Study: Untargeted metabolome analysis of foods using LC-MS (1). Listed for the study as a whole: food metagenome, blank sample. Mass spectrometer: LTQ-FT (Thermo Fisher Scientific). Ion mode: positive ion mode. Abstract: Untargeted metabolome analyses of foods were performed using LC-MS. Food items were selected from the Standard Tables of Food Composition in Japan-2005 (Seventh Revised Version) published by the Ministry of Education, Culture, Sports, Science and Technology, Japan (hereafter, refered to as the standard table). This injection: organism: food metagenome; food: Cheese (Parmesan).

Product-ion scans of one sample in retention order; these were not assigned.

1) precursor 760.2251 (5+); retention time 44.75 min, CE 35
strong (>30%): 1945.8679 1982.6859 1992.0089
medium (5-30%): 724.1621 727.6144 766.8350 827.6568 909.0640 998.2373 1021.9095 1805.8875 1889.4373 1893.8479 1897.2317 1922.3440 1926.4764 1946.6173 1955.6130 1962.4368 1967.9967 1969.1505 1980.3820 1984.2428 1986.6075 1994.5702 1997.6598 1998.8049 1999.9711

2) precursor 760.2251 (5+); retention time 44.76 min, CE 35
strong (>30%): 724.1215 727.4753 748.9556 766.7383 827.7309 909.2192 916.2569 965.2859 998.4714 1022.0048 1974.0417
medium (5-30%): 650.6846 687.6754 707.5023 717.2192 735.3980 806.4550 820.7932 867.2243 884.3217 1103.4655 1844.7657 1948.1896 1966.6715 1984.5765 1993.8865 1996.4568 1998.5084

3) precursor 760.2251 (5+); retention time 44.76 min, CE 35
strong (>30%): 724.2602 727.4800 748.9576 766.9636 827.7764 909.1241 965.3992 998.6064 1022.0602
medium (5-30%): 650.6543 687.4080 717.2519 735.3747 806.4371 820.9002 867.1917 884.2357 910.0869 915.9150 916.5344 997.9919 1022.7695 1103.1968 1924.2689 1940.8502 1986.3339 1995.4879 1998.2395

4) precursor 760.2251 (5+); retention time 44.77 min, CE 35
strong (>30%): 1941.1663 1980.1622
medium (5-30%): 1873.9132 1876.0707 1877.2059 1910.5978 1914.0590 1915.5325 1917.7250 1927.8112 1932.5178 1938.6246 1946.7395 1949.7604 1956.8943 1962.6067 1970.1292 1978.0109 1982.6412 1983.3068 1985.5614 1987.7302 1988.8629 1992.8832 1994.1027 1994.7841 1996.0590 1997.5267

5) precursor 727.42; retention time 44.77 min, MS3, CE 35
strong (>30%): 326.2355 542.4545 543.6164 650.5713 707.7999 711.0670
medium (5-30%): 227.2814 288.1200 471.4208 570.3951 582.8096 613.5090 621.6104 641.4986 642.4600 680.2794 682.0638 687.2800
weak (<5%): 514.6793

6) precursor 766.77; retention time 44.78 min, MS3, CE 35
strong (>30%): 716.9089 724.0170 748.8690
medium (5-30%): 362.8955 639.6273 687.5507 692.5378 705.7552 712.7128 719.5498 730.9077 742.0125
weak (<5%): 419.1313 650.4091 733.0574

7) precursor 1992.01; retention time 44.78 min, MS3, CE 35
strong (>30%): 1951.9971 1962.1819 1978.4417 1981.8464 1986.1746 1991.9954
medium (5-30%): 1866.7891 1877.8906 1908.1506 1910.6233 1918.5725 1924.0579 1925.9998 1927.0347 1931.8164 1943.3855 1950.7068 1956.0154 1958.4612 1966.2126 1969.9421 1971.5320 1972.6799 1979.5071 1980.4536 1983.7593 1985.3533 1988.5947

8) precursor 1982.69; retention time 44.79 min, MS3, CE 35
strong (>30%): 1939.3665 1948.6604 1950.2290 1964.9192 1967.7512 1973.0574 1975.1936
medium (5-30%): 1739.6455 1778.9226 1830.1587 1842.6934 1879.1777 1898.3770 1899.5842 1901.6394 1903.5576 1904.4861 1941.8022 1942.6855 1943.4624 1945.0754 1946.3328 1952.4143 1953.1836 1962.7402 1966.9224
weak (<5%): 1921.0977 1969.2600

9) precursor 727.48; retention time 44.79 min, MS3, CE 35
strong (>30%): 326.1323 552.5203 621.4319 641.5910 650.9335 687.5938 707.4960 708.8577 710.0423
medium (5-30%): 227.0536 244.9189 288.0967 428.2686 471.3051 472.3035 542.4694 570.4778 582.8611 596.1668 624.8233 662.4843
weak (<5%): 514.4818 642.6415

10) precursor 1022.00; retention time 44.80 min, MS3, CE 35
strong (>30%): 935.4838 983.3428 998.2639 1006.7914 1009.9890 1010.8196
medium (5-30%): 339.6776 596.4182 597.6774 638.2494 798.6869 810.5902 850.5582 867.5703 891.3732 906.1555 907.7480 916.9016 940.7489 946.8278 965.8221 972.8193 978.7820 996.6057 1001.6580 1004.6151 1005.8474 1007.7561

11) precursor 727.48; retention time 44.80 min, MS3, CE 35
strong (>30%): 471.1140 542.3582 570.5066 620.5895 641.4763 650.7035 680.6967 687.5098 702.0569 703.9665 707.5869
medium (5-30%): 326.3018 414.9760 472.3646 473.2941 549.6418 565.0932 577.3903 583.3314 613.3683 633.0823 643.3853 647.7125 652.0360 690.7755 711.1093
weak (<5%): 299.3825 720.9077

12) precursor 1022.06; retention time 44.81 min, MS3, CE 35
strong (>30%): 941.2921 965.4716 1006.8932 1010.2976
medium (5-30%): 618.6339 645.3347 732.5783 783.1501 824.3207 909.5780 921.2600 922.7750 951.1809 953.5779 961.8591 973.3051 976.6995 979.5615 984.3296 987.4528 989.1204 990.0721 995.9712 1000.8108 1002.5352 1004.3696 1011.0603 1013.1615

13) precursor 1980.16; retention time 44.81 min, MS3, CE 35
strong (>30%): 1912.6433 1958.7917 1959.5510 1967.5916 1977.5942
medium (5-30%): 1833.0359 1861.3796 1888.5469 1910.5161 1915.0642 1918.4504 1925.6245 1927.5466 1929.5598 1930.7871 1931.8665 1935.8335 1941.3396 1956.8799 1964.1750 1965.0298 1973.9648
weak (<5%): 1899.9221 1906.2766

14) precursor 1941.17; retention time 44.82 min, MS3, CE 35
strong (>30%): 1819.4365 1880.2251 1888.3347 1910.0913 1913.9944
medium (5-30%): 1133.0901 1718.2703 1780.7732 1825.0835 1864.0291 1865.4702 1875.6460 1878.9700 1884.1611 1891.1946 1898.3130 1900.2656 1912.5818 1924.5388 1927.5728 1929.4912 1931.0525 1934.1116
weak (<5%): 1786.4763 1873.9836 1915.7585 1916.6375 1917.6028

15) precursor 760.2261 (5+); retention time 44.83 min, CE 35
strong (>30%): 724.1066 727.3902 735.4766 748.8387 766.7004 827.6721 909.1039 916.1868 965.1866 998.3098 1021.9348 1996.1405
medium (5-30%): 650.6888 687.2348 717.2493 721.9123 806.4116 867.1998 884.1755 1103.3706 1918.2410 1924.9822 1937.9100 1946.1246 1959.0535 1980.8700 1987.5305 1996.8124

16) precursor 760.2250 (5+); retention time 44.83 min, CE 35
strong (>30%): 724.0967 727.4824 766.7980 908.9933 1936.7025 1943.8744 1961.5867 1995.7468
medium (5-30%): 650.7586 748.8188 827.7480 965.2723 998.1890 1022.0476 1895.2687 1904.4012 1909.0905 1927.3138 1947.3552 1958.3092 1963.6937 1976.9373 1977.8920 1981.5441 1984.2574 1994.9685 1998.9944 1999.6252

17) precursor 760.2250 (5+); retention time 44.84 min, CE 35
strong (>30%): 724.1065 727.4724 748.9158 766.7719 827.7368 909.0629 916.2512 965.3889 998.3145 1022.0123
medium (5-30%): 491.3211 650.6721 687.5115 707.7035 717.1698 735.4232 736.3814 741.9584 806.4176 807.4346 867.2035 884.3631 909.8882 1103.3856 1944.9598 1974.3616 1984.1605 1996.5690

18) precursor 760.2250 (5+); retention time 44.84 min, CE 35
strong (>30%): 724.2764 727.4986 749.0040 766.8262 827.8980 909.1636 916.2870 965.3375 998.3618 1022.0525 1972.5782
medium (5-30%): 650.7477 687.4597 717.3087 735.4141 806.4171 820.7233 867.2155 884.4819 1103.2290 1944.1857 1968.3998 1970.4423 1978.5090 1981.1185 1993.1349 1994.5343 1997.9484

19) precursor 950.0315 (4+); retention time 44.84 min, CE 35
strong (>30%): 998.3297 1021.9713 1103.3705
medium (5-30%): 735.4373 806.4504
weak (<5%): 1959.6686 1984.0651

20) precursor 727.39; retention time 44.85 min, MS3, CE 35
strong (>30%): 471.2790 570.6779 633.0201 647.0388 650.5259 707.6909
medium (5-30%): 288.4250 326.2770 514.3021 542.2881 641.6477 658.6115 708.5309 710.1776
weak (<5%): 569.0747

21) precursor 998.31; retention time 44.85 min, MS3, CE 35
strong (>30%): 960.3569 976.9634 980.8262 986.6239 987.3334
medium (5-30%): 355.0715 382.0706 474.8074 746.5651 853.7821 873.4535 874.6519 885.7400 898.7770 907.2148 917.0818 921.7378 943.3784 949.3525 955.6290 959.0386 965.4446 983.5439
weak (<5%): 727.6511 794.6600 952.7869

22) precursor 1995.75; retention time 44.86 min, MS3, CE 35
strong (>30%): 1909.7415 1914.2686 1964.3494 1968.2402 1982.0696 1982.8894 1985.7715 1992.1350
medium (5-30%): 1869.0613 1913.0767 1918.3306 1919.8044 1924.2156 1941.3706 1944.1567 1948.5300 1952.8259 1954.4368 1955.3665 1959.1423 1959.7876 1961.8311 1972.3962 1974.0952 1975.8750 1978.4612 1980.7668 1990.3835

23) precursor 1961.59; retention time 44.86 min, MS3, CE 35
strong (>30%): 1919.6311 1934.4849 1944.3472
medium (5-30%): 1793.2336 1898.9233 1907.8069 1909.7224 1912.5076 1913.3076 1922.1335 1924.8552 1943.0562 1958.5471
weak (<5%): 1897.7571 1910.5930 1925.6245 1952.9172

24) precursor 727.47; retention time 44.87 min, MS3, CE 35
strong (>30%): 471.5395 570.4884 617.4113 620.8394 633.7645 650.6496 707.9888
medium (5-30%): 227.0454 245.0010 326.2917 491.4616 542.3235 543.5295 582.8383 641.5804 647.5204 652.7311 670.9415 684.6066 710.7231
weak (<5%): 683.5038

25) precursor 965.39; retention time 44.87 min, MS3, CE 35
strong (>30%): 820.5269 890.0870 908.2740 916.2144 921.8815 953.7289
medium (5-30%): 355.4667 513.6073 567.1947 664.2215 709.1533 729.3847 742.2347 765.8598 800.1877 815.1364 835.7704 850.1405 872.6549 890.7424 911.1277 913.0628 927.3460 928.0320 931.3396 938.2153 950.5547 956.1116

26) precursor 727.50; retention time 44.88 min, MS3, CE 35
strong (>30%): 542.3065 583.2982 650.7423 680.4985 687.3366 707.5269
medium (5-30%): 227.2092 245.1676 267.1072 326.2571 432.0867 453.2300 471.2067 472.0533 514.0185 571.4466 641.5071 651.4987 683.5448 701.5296 704.1676 708.2092 710.0408 712.4283
weak (<5%): 464.8464

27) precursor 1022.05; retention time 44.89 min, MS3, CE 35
strong (>30%): 872.2668 988.7842 1001.4016 1002.4319 1007.0405 1010.1240
medium (5-30%): 458.2298 784.6698 838.4438 856.5538 870.7295 879.4209 898.2892 930.5475 950.7650 960.0469 968.0894 972.9083 975.4001 978.0610 983.3135 992.4128 996.8612 999.1158 1003.2518 1004.6278 1011.0703 1013.9026

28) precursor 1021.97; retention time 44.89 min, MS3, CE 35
strong (>30%): 1006.8281 1010.2673
medium (5-30%): 864.9707 903.9325 906.9183 916.9695 935.0264 940.5131 941.1218 945.7344 946.5691 951.7383 953.1632 959.3201 965.3802 967.3912 978.6536 979.2620 983.1962 984.2766 987.5968 989.0895 992.3960 1001.2739 1002.3866 1004.0793 1004.6891 1007.5353

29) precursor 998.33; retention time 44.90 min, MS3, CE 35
strong (>30%): 983.2657 986.5896
medium (5-30%): 436.4057 519.5851 770.3519 815.1326 917.0024 922.6675 927.3412 934.9454 939.9249 941.0267 942.1975 945.5881 947.6910 949.4097 955.0994 960.1519 960.7576 964.3588 965.4180 966.3615 969.1011 977.2745 978.4045 980.2161 980.9713 982.6304

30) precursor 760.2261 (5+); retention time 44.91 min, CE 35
strong (>30%): 724.1328 727.3768 748.8884 766.7993 827.6485 908.9464 916.1802 965.2167 998.3360 1021.9349 1997.1693
medium (5-30%): 491.3405 650.6338 707.6201 735.4478 806.4433 867.1351 884.2732 1103.2208 1954.4139 1955.5338 1970.6786 1977.6783 1984.9144 1988.3702 1989.2184 1990.4886 1993.8156

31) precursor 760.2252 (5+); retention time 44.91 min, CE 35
strong (>30%): 1946.0990 1994.2155
medium (5-30%): 650.7477 724.1369 727.4192 748.8532 766.7162 827.6501 908.9087 916.2720 965.2012 998.2547 1021.8599 1858.7922 1917.2423 1939.8713 1945.2159 1960.0988
weak (<5%): 735.4257 806.6039 1103.2952 1870.8136 1949.5826 1999.4490

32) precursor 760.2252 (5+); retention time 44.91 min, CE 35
strong (>30%): 724.2471 727.4702 748.9856 766.6951 827.6474 909.1996 916.3157 965.3287 998.3540 1022.0333
medium (5-30%): 491.3984 650.6558 687.5209 717.3263 735.5300 736.5734 741.9331 806.4804 867.1771 884.3875 1103.3551 1907.7336 1925.3900 1936.9036 1972.6096 1978.3367 1986.0104 1995.4003

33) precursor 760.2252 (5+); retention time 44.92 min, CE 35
strong (>30%): 724.1959 727.5418 749.0020 766.7756 827.8613 884.4988 909.1880 916.3364 965.3572 998.4217 1022.0896
medium (5-30%): 650.6649 687.3304 707.7620 735.3913 736.3980 806.4672 867.3021 1103.3998 1932.4139 1953.2343 1968.4430 1970.2572 1977.4586 1981.8972 1996.1584 1997.4032 1998.1244

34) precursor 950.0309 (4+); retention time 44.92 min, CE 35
strong (>30%): 998.3201 1021.9614 1103.3572
medium (5-30%): 735.4193 806.4020

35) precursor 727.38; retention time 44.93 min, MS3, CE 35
strong (>30%): 326.2536 471.2661 542.3561 611.3191 620.6763 650.7315 682.0020 684.6553 687.5143 707.3849 708.8823
medium (5-30%): 297.9406 374.0875 427.2201 443.3490 470.6550 570.4963 641.4423 647.4141 679.6862 696.1548
weak (<5%): 514.4011

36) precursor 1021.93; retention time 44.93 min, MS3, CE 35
strong (>30%): 923.2025 946.1223 983.9241 992.8008 1006.4000 1010.3010
medium (5-30%): 355.5223 467.3174 488.9138 565.3154 577.6367 636.6871 662.1223 729.8054 774.6010 856.3463 859.5535 884.2456 890.9097 953.2336 957.9387 959.6545 963.4512 972.7871 973.4656 996.0389 997.7042 1000.3770

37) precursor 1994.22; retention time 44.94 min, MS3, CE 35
strong (>30%): 1925.8105 1927.5479 1950.3340 1951.3259 1957.7676 1985.3660
medium (5-30%): 1711.2673 1847.7874 1864.0024 1897.4150 1910.8513 1914.4756 1919.4924 1921.6995 1928.4475 1953.6907 1955.3784 1963.5774 1965.9890 1970.6565 1971.9255 1974.8225 1975.8215 1978.4302 1988.7700 1990.0227 1990.9187 1994.2100

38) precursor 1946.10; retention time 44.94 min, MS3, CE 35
strong (>30%): 1876.6309 1878.1177 1886.1472 1894.9573 1899.8486 1916.1602 1920.7810 1930.4294 1938.0930 1940.6436
medium (5-30%): 1782.9392 1858.9011 1865.7166 1870.2439 1884.4197 1887.3298 1888.1194 1896.4854 1921.3833 1923.4380 1925.7722 1928.5542 1929.3425 1934.7200 1937.0562 1938.8411 1942.7957 1944.0803

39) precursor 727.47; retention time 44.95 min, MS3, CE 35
strong (>30%): 542.4419 650.5243 687.4588 707.7021
medium (5-30%): 227.2417 245.1683 315.9292 326.2139 471.3461 514.7319 570.1691 582.7538 621.1002 641.5923 646.4349 647.1199 694.6478 697.6671 708.5259 709.3008 710.3475
weak (<5%): 713.4121

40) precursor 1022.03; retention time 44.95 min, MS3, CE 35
strong (>30%): 564.3643 617.5129 885.6893 946.2737 965.3743 968.2008 978.4508 983.1583 988.7905 992.1168 1000.7007 1001.4010 1007.2820 1010.4299
medium (5-30%): 587.3436 647.1909 680.3613 740.6740 804.1328 919.5548 947.4624 968.8357 990.8369 991.4752 1002.0417 1004.7795 1005.5771 1017.1052

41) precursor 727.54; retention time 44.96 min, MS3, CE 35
strong (>30%): 542.4094 650.7399 687.6292 707.5894
medium (5-30%): 226.9192 285.6853 326.0807 374.4515 471.2073 472.3701 514.3656 546.4641 570.4743 571.5258 596.4542 613.7661 641.5604 647.1416 652.9512 683.3112 702.1367 708.3212 711.5682
weak (<5%): 316.3632 513.3569 622.8273

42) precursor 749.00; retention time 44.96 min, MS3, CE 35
strong (>30%): 650.6876 687.6747 713.9626 724.1294
medium (5-30%): 305.1655 344.7847 394.0991 455.0925 551.0245 612.8937 637.3329 667.9365 685.7422 709.9370 717.1425 721.3345 725.1575 735.8221 737.8437
weak (<5%): 646.0374 741.9415

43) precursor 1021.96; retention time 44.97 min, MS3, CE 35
strong (>30%): 1006.6102 1010.0856 1010.9148
medium (5-30%): 647.2803 682.6632 897.3069 928.5515 941.1742 951.6449 959.4197 960.2605 964.1942 965.1433 969.8795 973.0063 977.6731 979.1650 983.2388 984.2383 986.8623 988.7168 989.4041 992.0039 1001.2390 1002.2657 1004.3865 1007.5885 1012.4456

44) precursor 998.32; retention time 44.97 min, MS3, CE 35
strong (>30%): 959.4001 964.8979 986.6436
medium (5-30%): 787.5042 835.3708 865.2830 873.6565 879.8650 893.2479 898.6951 908.4972 922.5715 930.2532 935.4746 941.2225 946.5375 949.1495 955.1793 960.4307 965.7384 969.4636 972.6035 978.2347 980.4336 981.3076 982.8386 983.5752 988.9473

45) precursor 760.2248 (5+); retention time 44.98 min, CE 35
strong (>30%): 1975.2423 1976.4808 1999.4846
medium (5-30%): 1901.6417 1906.2740 1914.9480 1916.2424 1927.7606 1936.8992 1946.8031 1949.2162 1954.2502 1957.5662 1962.0990 1963.5980 1965.5067 1967.7321 1972.5670 1980.9764 1982.2408 1984.1989 1986.0370 1987.6486 1992.6555 1998.0055
weak (<5%): 1899.9742 1978.4915 1985.0809

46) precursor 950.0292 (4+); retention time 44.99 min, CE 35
strong (>30%): 998.3203 1021.9836
medium (5-30%): 735.4313 806.4758 1103.4014 1970.0828
weak (<5%): 909.1483 1968.4235

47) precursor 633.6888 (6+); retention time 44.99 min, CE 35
strong (>30%): 613.6375 727.4948
medium (5-30%): 579.5615 599.3857 606.4254 650.7379 707.6605 722.0145 724.3350 735.4203 748.8748 766.6802 827.6379 884.3990 965.2435 998.2849 1021.6174 1022.2269 1954.7733 1976.0935 1978.3251 1981.6093
weak (<5%): 916.4810 1963.0865 1987.1805

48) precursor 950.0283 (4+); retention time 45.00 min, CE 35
strong (>30%): 998.1818 1021.8615 1103.2102
medium (5-30%): 735.4543 806.4047 1952.8331 1973.6295 1986.5988 1991.8011 1998.9895
weak (<5%): 909.0675 1976.0004

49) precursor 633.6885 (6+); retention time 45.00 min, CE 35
strong (>30%): 613.5120 727.4474
medium (5-30%): 599.3646 606.4112 650.5977 707.5866 723.9418 735.3000 748.9075 766.7578 827.6802 884.2758 965.1750 998.1214 1022.1135 1947.7091 1984.1023 1990.5022 1998.5206
weak (<5%): 583.1276 916.5062 1942.8663 1996.5365

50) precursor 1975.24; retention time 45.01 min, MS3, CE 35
strong (>30%): 1916.6931 1954.4983
medium (5-30%): 1852.8464 1873.7314 1888.7737 1896.0715 1908.1196 1909.9172 1910.5618 1917.6663 1921.9553 1926.5569 1927.3831 1929.0615 1930.5593 1931.4229 1936.3850 1938.0549 1938.9736 1949.6907 1950.4626 1951.4468 1952.6362 1961.8850 1964.7532 1967.5205 1971.9438
weak (<5%): 1963.2517

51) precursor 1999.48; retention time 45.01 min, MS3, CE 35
strong (>30%): 1889.9138 1910.4841 1927.2283 1971.2659 1975.9448 1981.5969 1990.6897 1992.7805 1996.4043
medium (5-30%): 1854.9238 1869.6670 1905.7563 1909.7859 1918.4304 1928.6533 1939.5261 1943.0647 1960.9995 1961.9570 1968.4934 1969.5354 1974.6707 1978.3386 1979.1018 1986.2478 1987.4854 1991.5085 1997.2766
